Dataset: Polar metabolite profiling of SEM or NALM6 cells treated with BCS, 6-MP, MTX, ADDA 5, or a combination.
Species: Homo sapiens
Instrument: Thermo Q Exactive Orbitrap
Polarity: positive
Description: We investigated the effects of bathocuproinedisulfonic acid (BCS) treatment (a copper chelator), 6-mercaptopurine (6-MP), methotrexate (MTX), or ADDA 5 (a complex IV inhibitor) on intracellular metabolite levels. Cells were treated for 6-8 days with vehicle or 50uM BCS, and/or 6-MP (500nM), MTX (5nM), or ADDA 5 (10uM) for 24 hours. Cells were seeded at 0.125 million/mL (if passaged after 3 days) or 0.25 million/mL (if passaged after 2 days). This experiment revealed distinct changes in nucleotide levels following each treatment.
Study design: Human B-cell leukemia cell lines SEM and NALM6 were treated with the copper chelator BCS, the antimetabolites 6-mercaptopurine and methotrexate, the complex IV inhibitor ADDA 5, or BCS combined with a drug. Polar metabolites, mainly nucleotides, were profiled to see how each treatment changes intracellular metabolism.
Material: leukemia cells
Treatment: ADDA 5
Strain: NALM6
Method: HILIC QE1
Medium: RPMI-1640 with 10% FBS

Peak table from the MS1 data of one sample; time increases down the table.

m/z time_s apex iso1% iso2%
167.100 207 3.1e5 - -
200.183 207 1.1e5 - -
332.330 209 6.1e5 28 -
235.007 209 1.9e5 - -
215.091 209 1.7e5 - -
257.058 209 1.6e5 - -
394.015 209 1.2e5 - -
150.112 209 1.1e5 - -
153.065 210 5.1e5 - -
285.053 210 4.1e5 - -
97.076 210 2.3e5 - -
252.107 210 2.1e5 - -
257.022 210 1.5e5 - -
199.144 210 1.1e5 - -
131.034 212 6.9e5 - -
342.027 212 3.7e5 - -
124.050 212 2.9e5 - -
359.054 212 2.7e5 - -
124.124 212 2.5e5 - -
843.945 212 1.8e5 - -
834.598 212 1.5e5 - -
445.936 212 1.2e5 - -
309.126 212 1.2e5 - -
548.227 212 1.1e5 - -
406.999 212 1.1e5 - -
128.034 212 1.0e5 - -
227.183 212 8.9e4 - -
841.948 213 5.6e5 - -
82.052 213 4.4e5 - -
324.016 213 4.4e5 - -
540.037 213 1.9e5 - -
230.065 213 1.8e5 - -
218.138 213 1.6e5 - -
244.088 213 1.2e5 - -
226.070 213 1.1e5 - -
165.995 213 1.0e5 - -
278.120 213 9.0e4 - -
424.026 215 2.8e5 - -
262.091 215 2.7e5 - -
287.123 215 2.5e5 - -
